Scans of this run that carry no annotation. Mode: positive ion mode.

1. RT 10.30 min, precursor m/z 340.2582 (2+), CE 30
- big peaks (over 40%): 114.092
- mid-size peaks (10 to 40%): 209.166 322.247 435.332 453.344 566.425
- small peaks (up to 10%): 57.071 58.066 96.081 113.108 115.095 140.144 226.192 228.160 331.255 436.323 454.341 548.416

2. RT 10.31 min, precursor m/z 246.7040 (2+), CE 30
- big peaks (over 40%): 57.071 190.643 380.274
- mid-size peaks (10 to 40%): 58.066 140.144 181.638 191.143 241.140 363.248 381.282
- small peaks (up to 10%): 71.293 113.060 123.116 145.091 154.098 193.124 217.955 307.188

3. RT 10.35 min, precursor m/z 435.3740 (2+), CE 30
- big peaks (over 40%): 140.144
- mid-size peaks (10 to 40%): 479.347 618.488 730.611 731.608
- small peaks (up to 10%): 71.086 85.102 89.060 117.074 141.147 357.354 379.313 435.375 480.355 591.469 592.465 619.486 757.611

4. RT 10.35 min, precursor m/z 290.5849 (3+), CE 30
- big peaks (over 40%): 140.144 479.348
- mid-size peaks (10 to 40%): 365.805 480.347 591.469
- small peaks (up to 10%): 70.801 116.071 123.118 127.076 141.147 167.107 169.085 227.128 255.123 309.246 366.312 592.477 618.485

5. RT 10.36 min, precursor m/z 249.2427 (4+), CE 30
- big peaks (over 40%): 140.144
- mid-size peaks (10 to 40%): 302.278 358.343 464.418 576.545
- small peaks (up to 10%): 71.457 141.147 161.096 203.106 204.137 302.783 358.845 465.415 490.436 577.543 603.560 604.546 703.354

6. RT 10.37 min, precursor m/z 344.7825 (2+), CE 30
- big peaks (over 40%): 58.066 140.144
- mid-size peaks (10 to 40%): 57.071 89.060 133.086 254.172 393.310 504.453 505.440
- small peaks (up to 10%): 141.147 230.181 280.187 308.793 365.314 394.310 438.283 477.442 532.451

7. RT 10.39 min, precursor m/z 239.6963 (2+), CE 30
- big peaks (over 40%): 174.629 183.635
- mid-size peaks (10 to 40%): 57.071 58.066 59.050 89.060 105.034 123.080 140.144 163.075 179.106 184.136 225.042 227.124 349.236 366.263
- small peaks (up to 10%): 81.071 95.086

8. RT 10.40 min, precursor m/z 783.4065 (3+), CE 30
- big peaks (over 40%): 197.128 243.134 272.088 290.099 385.138 403.141 516.235 971.006 971.519
- mid-size peaks (10 to 40%): 201.087 249.125 277.121 914.482 935.481 935.996 957.007 957.515 972.014

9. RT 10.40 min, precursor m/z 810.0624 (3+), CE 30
- big peaks (over 40%): 197.128 243.134 272.088 290.100 385.138 403.145 962.002 962.512
- mid-size peaks (10 to 40%): 201.087 249.125 277.116 303.138 516.237 926.482 926.991 948.007 1036.031 1070.554

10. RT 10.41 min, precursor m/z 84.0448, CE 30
- big peaks (over 40%): 84.045
- mid-size peaks (10 to 40%): 55.055 56.050
- small peaks (up to 10%): 53.039 68.025 69.920 71.952

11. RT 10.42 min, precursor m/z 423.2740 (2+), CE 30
- big peaks (over 40%): 89.060 133.086
- mid-size peaks (10 to 40%): 80.055 102.068 124.080 177.113
- small peaks (up to 10%): 70.599 73.029 87.045 102.569 113.060 131.071 133.589 134.089 140.144 146.094 155.098 164.105

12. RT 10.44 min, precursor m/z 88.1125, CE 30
- big peaks (over 40%): 70.066
- small peaks (up to 10%): 56.050 60.082 68.050 69.071 71.069 72.045 72.999

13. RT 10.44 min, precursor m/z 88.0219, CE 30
- big peaks (over 40%): 70.066
- small peaks (up to 10%): 55.055 56.051 60.082 68.050 69.071 72.999

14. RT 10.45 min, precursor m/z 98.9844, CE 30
- big peaks (over 40%): 98.984
- small peaks (up to 10%): 55.055 70.066 71.050 81.071 83.086

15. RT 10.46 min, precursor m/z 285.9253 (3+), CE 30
- big peaks (over 40%): 140.144
- mid-size peaks (10 to 40%): 109.101 123.118 465.370 577.491
- small peaks (up to 10%): 71.843 73.040 77.171 95.086 121.102 139.077 141.147 177.068 207.141 233.117 251.128 464.417 578.492

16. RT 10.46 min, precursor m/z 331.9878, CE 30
- big peaks (over 40%): 58.066 140.144
- small peaks (up to 10%): 57.071 59.070 84.082 98.984 141.146

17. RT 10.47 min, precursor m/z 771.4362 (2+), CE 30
- big peaks (over 40%): 169.135 197.127 302.170 1002.559 1030.562 1212.726 1213.725 1240.720
- mid-size peaks (10 to 40%): 183.149 211.145 303.173 784.437 903.499 931.512 932.509 1003.586 1031.569 1241.715

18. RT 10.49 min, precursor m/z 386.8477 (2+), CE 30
- big peaks (over 40%): 58.066 140.144
- mid-size peaks (10 to 40%): 57.071 382.295 521.427 633.550
- small peaks (up to 10%): 141.147 383.296 494.416 522.433 634.562 660.563

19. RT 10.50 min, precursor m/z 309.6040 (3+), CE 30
- big peaks (over 40%): 140.144
- mid-size peaks (10 to 40%): 492.411 604.533
- small peaks (up to 10%): 141.147 174.059 302.279 316.281 353.276 372.341 379.292 464.417 493.416 576.544 603.560 605.548 630.549 631.558 632.551

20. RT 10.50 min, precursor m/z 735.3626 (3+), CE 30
- big peaks (over 40%): 209.091 226.118 814.392 814.899 864.441 1341.676 1342.708
- mid-size peaks (10 to 40%): 216.099 229.118 246.146 359.161 733.292 750.307 800.401 805.884 850.416 1211.586 1324.692

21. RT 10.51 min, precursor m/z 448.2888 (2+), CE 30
- big peaks (over 40%): 70.066 86.097 568.362
- mid-size peaks (10 to 40%): 132.102 140.144 169.133 197.128 455.270 540.360 569.352 736.491 764.481
- small peaks (up to 10%): 97.065 123.080 328.223 456.276 541.359 737.472

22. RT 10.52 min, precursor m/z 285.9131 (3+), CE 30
- big peaks (over 40%): 140.144
- mid-size peaks (10 to 40%): 465.326 577.452
- small peaks (up to 10%): 71.186 83.086 111.081 123.116 137.388 141.147 169.085 261.550 302.738 358.800 359.297 464.417 466.331 576.544 578.466

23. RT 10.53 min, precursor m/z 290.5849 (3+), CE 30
- big peaks (over 40%): 140.144
- mid-size peaks (10 to 40%): 169.086 479.343 591.465
- small peaks (up to 10%): 71.441 123.116 127.076 141.147 209.154 213.111 227.128 255.123 309.246 309.747 365.804 459.361 480.345 592.478

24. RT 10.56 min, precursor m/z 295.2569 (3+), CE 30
- big peaks (over 40%): 140.144
- mid-size peaks (10 to 40%): 236.878 268.903 372.819 493.366 494.367 605.496
- small peaks (up to 10%): 69.989 123.118 141.147 218.867 250.893 254.887 281.911 373.317 606.487 631.496 632.490

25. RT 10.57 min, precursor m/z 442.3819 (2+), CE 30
- big peaks (over 40%): 140.144
- mid-size peaks (10 to 40%): 493.365 605.494 632.493 744.632 745.616
- small peaks (up to 10%): 84.081 141.147 386.324 442.384 494.368 606.487 633.503 634.502 771.627

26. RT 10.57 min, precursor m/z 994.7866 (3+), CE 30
- big peaks (over 40%): 1001.975 1002.482 1002.968 1116.032 1116.528 1117.034 1295.113
- mid-size peaks (10 to 40%): 296.124 686.365 944.446 1158.555 1202.043 1202.556 1203.038 1281.599 1294.577 1295.594 1330.611

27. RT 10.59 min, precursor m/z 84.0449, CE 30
- big peaks (over 40%): 84.045
- mid-size peaks (10 to 40%): 55.055 56.051
- small peaks (up to 10%): 56.966 71.952

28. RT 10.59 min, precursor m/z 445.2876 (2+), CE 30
- big peaks (over 40%): 89.060 133.086
- mid-size peaks (10 to 40%): 80.055 102.068 124.081 177.113
- small peaks (up to 10%): 73.029 87.045 88.076 90.064 97.065 131.071 134.089 140.144 146.094 155.098 169.087 221.139

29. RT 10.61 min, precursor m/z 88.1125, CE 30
- big peaks (over 40%): 70.066
- mid-size peaks (10 to 40%): 72.999
- small peaks (up to 10%): 56.051 60.082 69.071 72.082

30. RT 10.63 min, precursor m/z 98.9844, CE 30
- big peaks (over 40%): 98.984
- small peaks (up to 10%): 55.055 58.030 70.066 71.050 80.974 83.086

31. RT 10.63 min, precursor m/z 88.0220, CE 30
- big peaks (over 40%): 70.066
- small peaks (up to 10%): 56.051 60.082 69.071 72.999

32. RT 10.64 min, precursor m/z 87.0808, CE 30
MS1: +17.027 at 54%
- big peaks (over 40%): 69.071 70.066
- mid-size peaks (10 to 40%): 72.999
- small peaks (up to 10%): 55.055 56.050 57.005 59.050 68.050

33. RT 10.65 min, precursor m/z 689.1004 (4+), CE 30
- big peaks (over 40%): 628.302 636.310 636.812 641.810 665.336 666.349 726.367 726.708 727.042
- mid-size peaks (10 to 40%): 229.118 304.177 550.309 627.809 680.688 908.481 1021.014 1021.510 1211.586

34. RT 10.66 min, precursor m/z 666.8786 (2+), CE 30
- big peaks (over 40%): 129.102 242.151 313.188
- mid-size peaks (10 to 40%): 157.134 185.128 197.128 204.134 244.092 285.193 315.131 381.247 388.254 407.159 426.274 478.198 591.276 794.405 907.476

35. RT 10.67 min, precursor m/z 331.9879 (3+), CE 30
- big peaks (over 40%): 140.144
- mid-size peaks (10 to 40%): 98.985 427.915 603.549 715.672
- small peaks (up to 10%): 69.889 141.147 371.852 372.347 428.413 464.417 522.377 576.544 604.560 629.574 716.687 741.688 742.694

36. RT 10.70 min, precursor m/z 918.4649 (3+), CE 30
- big peaks (over 40%): 627.810 636.309 636.812 665.342 908.455 1341.682 1342.708
- mid-size peaks (10 to 40%): 287.151 650.817 693.360 1020.519 1112.582 1124.575 1184.645 1211.626 1254.660 1455.776 2183.594

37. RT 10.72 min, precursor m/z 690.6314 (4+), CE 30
- big peaks (over 40%): 197.128 298.140 496.256 744.416 780.919 781.416 796.400 797.403 895.481 896.473 1008.566 1009.570 1164.637 1165.618 1560.811
- mid-size peaks (10 to 40%): 830.997 831.429 1263.729

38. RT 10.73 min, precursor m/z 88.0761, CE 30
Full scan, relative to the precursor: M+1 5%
- big peaks (over 40%): 88.076
- mid-size peaks (10 to 40%): 70.066
- small peaks (up to 10%): 56.051 60.082 69.071 72.999

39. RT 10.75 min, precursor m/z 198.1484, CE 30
- big peaks (over 40%): 74.097 135.118 152.144 153.128 198.148
- mid-size peaks (10 to 40%): 69.071 73.040 81.071 83.086 93.071 95.086 97.065 100.076 107.086 109.101 111.118 170.153 180.138

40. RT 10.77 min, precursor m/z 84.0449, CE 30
- big peaks (over 40%): 84.045
- mid-size peaks (10 to 40%): 55.055 56.050
- small peaks (up to 10%): 53.039 56.965 68.025 71.952

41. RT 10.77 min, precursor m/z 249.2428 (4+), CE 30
- big peaks (over 40%): 140.144
- mid-size peaks (10 to 40%): 69.798 161.096 358.343 358.845 464.418 576.544
- small peaks (up to 10%): 84.081 97.728 141.147 154.990 185.155 189.092 203.106 204.137 302.279 465.425 490.436

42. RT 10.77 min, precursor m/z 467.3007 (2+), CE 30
- big peaks (over 40%): 89.060 133.086
- mid-size peaks (10 to 40%): 80.055 87.045 102.068 124.081 177.113
- small peaks (up to 10%): 73.029 115.075 131.071 134.089 140.144 146.094 155.100 199.125 221.139 358.021 603.054

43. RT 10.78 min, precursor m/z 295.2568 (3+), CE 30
- big peaks (over 40%): 140.144 493.365
- mid-size peaks (10 to 40%): 124.112 494.365 605.494
- small peaks (up to 10%): 70.441 84.081 123.118 141.147 236.877 250.894 254.888 268.903 316.750 372.818 373.317 606.477 632.490

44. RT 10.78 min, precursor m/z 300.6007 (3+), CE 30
- big peaks (over 40%): 140.144
- mid-size peaks (10 to 40%): 491.385 603.504
- small peaks (up to 10%): 89.060 97.065 123.116 133.086 141.147 265.145 283.177 371.823 459.351 477.363 507.375 571.483 589.494 604.503 619.493

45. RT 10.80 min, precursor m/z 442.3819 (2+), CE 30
- big peaks (over 40%): 140.144
- mid-size peaks (10 to 40%): 493.366 632.493 744.632
- small peaks (up to 10%): 123.118 124.112 141.147 386.324 442.385 494.363 605.479 606.482 633.505 634.502 716.632 745.630 746.617

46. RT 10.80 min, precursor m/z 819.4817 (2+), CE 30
- big peaks (over 40%): 183.150 211.145 298.174 429.270
- mid-size peaks (10 to 40%): 129.102 184.153 186.088 201.125 219.135 270.183 280.164 411.265 430.275 469.315 582.405 911.527 1209.702 1210.707

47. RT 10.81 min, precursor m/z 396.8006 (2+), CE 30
- big peaks (over 40%): 114.092
- mid-size peaks (10 to 40%): 209.166 226.192 228.159 322.247 435.331 453.339 566.426
- small peaks (up to 10%): 58.066 70.179 341.241 387.796 436.322 452.363 548.416 549.402 567.423 679.513

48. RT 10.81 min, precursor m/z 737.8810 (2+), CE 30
- big peaks (over 40%): 201.122 229.118 300.157 775.451 961.509 1076.536
- mid-size peaks (10 to 40%): 143.119 230.121 301.156 776.452 796.421 962.512 1077.531 1175.571 1246.648
- small peaks (up to 10%): 166.087 286.143 302.100

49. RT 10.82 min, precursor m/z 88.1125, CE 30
- big peaks (over 40%): 70.066
- small peaks (up to 10%): 56.050 60.082 68.050 69.071 71.069 72.082 72.999

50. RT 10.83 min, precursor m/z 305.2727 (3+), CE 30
- big peaks (over 40%): 140.144
- mid-size peaks (10 to 40%): 141.147 378.831 473.373 505.399 617.527
- small peaks (up to 10%): 70.289 202.624 232.672 239.680 299.606 322.276 322.770 379.334 491.385 506.401 603.504 618.529

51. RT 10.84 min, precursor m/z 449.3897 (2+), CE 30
- big peaks (over 40%): 140.144
- mid-size peaks (10 to 40%): 507.378 646.513 758.646 759.638
- small peaks (up to 10%): 70.339 141.147 393.332 449.391 508.385 619.496 620.504 647.507 760.646 785.644

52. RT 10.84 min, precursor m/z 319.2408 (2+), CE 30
- big peaks (over 40%): 202.643 258.704
- mid-size peaks (10 to 40%): 57.071 58.066 70.436 123.117 140.144 203.144 259.206 338.231
- small peaks (up to 10%): 83.086 113.060 115.076 146.117 169.087 169.620 254.175 366.229

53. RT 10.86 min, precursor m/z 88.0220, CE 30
- big peaks (over 40%): 70.066
- small peaks (up to 10%): 56.050 60.082 69.071 71.050 72.999

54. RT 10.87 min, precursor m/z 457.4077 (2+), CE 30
- big peaks (over 40%): 140.144 160.043
- mid-size peaks (10 to 40%): 122.028 161.047 162.038 176.071 177.075 217.064 630.520 644.536 742.656 756.670 757.656
- small peaks (up to 10%): 114.038 141.147 148.075 218.068 774.665

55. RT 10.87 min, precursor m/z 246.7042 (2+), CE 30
- big peaks (over 40%): 181.637 190.643
- mid-size peaks (10 to 40%): 57.071 58.066 123.118 179.108 182.138 183.138 191.143 211.134 241.143 363.248 380.281
- small peaks (up to 10%): 145.093 169.122 201.149 228.232 267.155

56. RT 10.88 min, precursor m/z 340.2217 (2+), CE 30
- big peaks (over 40%): 158.117
- mid-size peaks (10 to 40%): 58.066 59.050 89.060 97.065 98.098 116.071 416.263
- small peaks (up to 10%): 57.071 69.071 72.082 109.101 113.060 125.096 140.144 153.092 159.121 176.129

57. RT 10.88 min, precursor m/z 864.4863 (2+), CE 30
- big peaks (over 40%): 169.133 197.128 266.151 284.160 488.267 931.501 1002.576 1030.580 1031.581 1212.709 1213.708 1240.699 1241.692
- mid-size peaks (10 to 40%): 159.112 187.108 365.221 1003.568 1032.560

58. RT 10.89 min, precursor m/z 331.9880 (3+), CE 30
- big peaks (over 40%): 140.144
- mid-size peaks (10 to 40%): 98.984 371.850 427.915 603.548 715.672
- small peaks (up to 10%): 141.147 176.990 276.186 372.348 428.412 464.417 490.436 604.562 629.574 716.692 741.688 742.694

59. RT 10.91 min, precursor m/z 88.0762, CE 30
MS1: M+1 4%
- big peaks (over 40%): 88.076
- mid-size peaks (10 to 40%): 70.066
- small peaks (up to 10%): 56.051 60.082 68.050 69.071 71.918 72.045 72.999

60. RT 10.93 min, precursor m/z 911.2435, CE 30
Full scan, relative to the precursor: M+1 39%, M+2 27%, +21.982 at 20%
- big peaks (over 40%): 160.043 176.071
- mid-size peaks (10 to 40%): 122.028 217.064 335.108
- small peaks (up to 10%): 70.066 114.038 120.081 148.075 161.046 177.075 220.042 279.078 297.088

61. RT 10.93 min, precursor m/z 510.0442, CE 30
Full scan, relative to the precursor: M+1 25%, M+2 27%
- big peaks (over 40%): 240.990 289.029
- mid-size peaks (10 to 40%): 186.981 192.010 217.043 222.980 254.969 260.023 271.020 284.061 285.066 300.958 307.040
- small peaks (up to 10%): 168.970 243.022 288.025 302.000 363.046

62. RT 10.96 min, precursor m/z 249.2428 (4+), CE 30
- big peaks (over 40%): 140.144
- mid-size peaks (10 to 40%): 161.096 302.284 358.342 464.416 576.544
- small peaks (up to 10%): 72.914 84.081 122.028 141.147 191.030 203.106 204.137 267.798 358.845 465.425 490.436 553.407

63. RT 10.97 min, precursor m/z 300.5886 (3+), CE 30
- big peaks (over 40%): 140.144
- mid-size peaks (10 to 40%): 509.355
- small peaks (up to 10%): 89.060 97.065 99.092 123.116 133.086 141.147 155.153 272.076 355.213 380.810 467.335 507.375 510.358 619.493 621.488 622.487

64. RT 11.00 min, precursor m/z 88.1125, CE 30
- big peaks (over 40%): 70.066
- small peaks (up to 10%): 56.051 60.082 68.050 69.071 71.069 72.082 72.999

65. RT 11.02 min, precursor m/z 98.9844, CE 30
- big peaks (over 40%): 98.984
- small peaks (up to 10%): 55.055 70.066 71.050 71.960 83.086 85.952

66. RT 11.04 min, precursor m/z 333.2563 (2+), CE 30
- big peaks (over 40%): 216.658 272.719
- mid-size peaks (10 to 40%): 57.071 58.066 123.117 140.144 217.160 273.220 366.263
- small peaks (up to 10%): 83.049 141.147 183.635 196.643 268.189 324.249 478.385 535.378 604.566

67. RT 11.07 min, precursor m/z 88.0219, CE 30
- big peaks (over 40%): 70.066
- mid-size peaks (10 to 40%): 72.999
- small peaks (up to 10%): 56.051 60.082 69.071

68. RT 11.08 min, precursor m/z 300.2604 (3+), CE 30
- big peaks (over 40%): 124.112 140.144
- mid-size peaks (10 to 40%): 98.098 133.086 365.824 591.510
- small peaks (up to 10%): 70.967 73.041 89.060 97.065 123.116 141.147 283.173 309.763 479.388 508.374 617.509 618.515

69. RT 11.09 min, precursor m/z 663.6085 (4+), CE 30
- big peaks (over 40%): 201.122 225.125 243.134 247.130 627.671 687.368 687.712 693.370 693.702 841.425 911.974 1140.103 1154.106
- mid-size peaks (10 to 40%): 684.381 976.508 1031.041 1153.625 1154.644

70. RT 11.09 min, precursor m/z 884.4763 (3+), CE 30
- big peaks (over 40%): 225.125 1139.600 1140.107 1153.634 1154.114 1154.638
- mid-size peaks (10 to 40%): 201.123 243.133 247.130 769.754 1019.527 1075.078 1075.590 1140.618 1155.113 1261.176 1465.838 1466.794

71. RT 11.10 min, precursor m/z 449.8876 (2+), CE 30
- big peaks (over 40%): 124.112 140.144
- mid-size peaks (10 to 40%): 97.065 647.520 730.653 759.635 760.626
- small peaks (up to 10%): 69.965 88.076 99.044 101.060 123.080 141.147 508.374 576.807 648.509 731.638 786.643

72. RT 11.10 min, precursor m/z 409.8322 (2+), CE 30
- big peaks (over 40%): 58.066 140.144
- mid-size peaks (10 to 40%): 57.071 70.017 428.262 567.402 679.532 706.536
- small peaks (up to 10%): 123.080 141.147 297.263 353.774 429.261 540.393 568.399 617.771 680.520 707.531

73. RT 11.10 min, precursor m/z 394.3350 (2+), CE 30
- big peaks (over 40%): 58.066 140.144
- mid-size peaks (10 to 40%): 57.071 209.117 353.276 492.410 604.546
- small peaks (up to 10%): 64.963 97.065 141.147 161.988 493.416 544.876 576.544 631.541 644.937 676.230

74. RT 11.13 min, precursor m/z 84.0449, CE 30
- big peaks (over 40%): 84.045
- mid-size peaks (10 to 40%): 55.055 56.050
- small peaks (up to 10%): 53.040 71.953

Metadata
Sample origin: Homo sapiens
Instrument: Agilent 6545 QTOF
Extract: 80% methanol
Material: breast cancer cells
Genotype: KDM2B knockdown (shKDM2B)
Strain: MDA-MB-231
Run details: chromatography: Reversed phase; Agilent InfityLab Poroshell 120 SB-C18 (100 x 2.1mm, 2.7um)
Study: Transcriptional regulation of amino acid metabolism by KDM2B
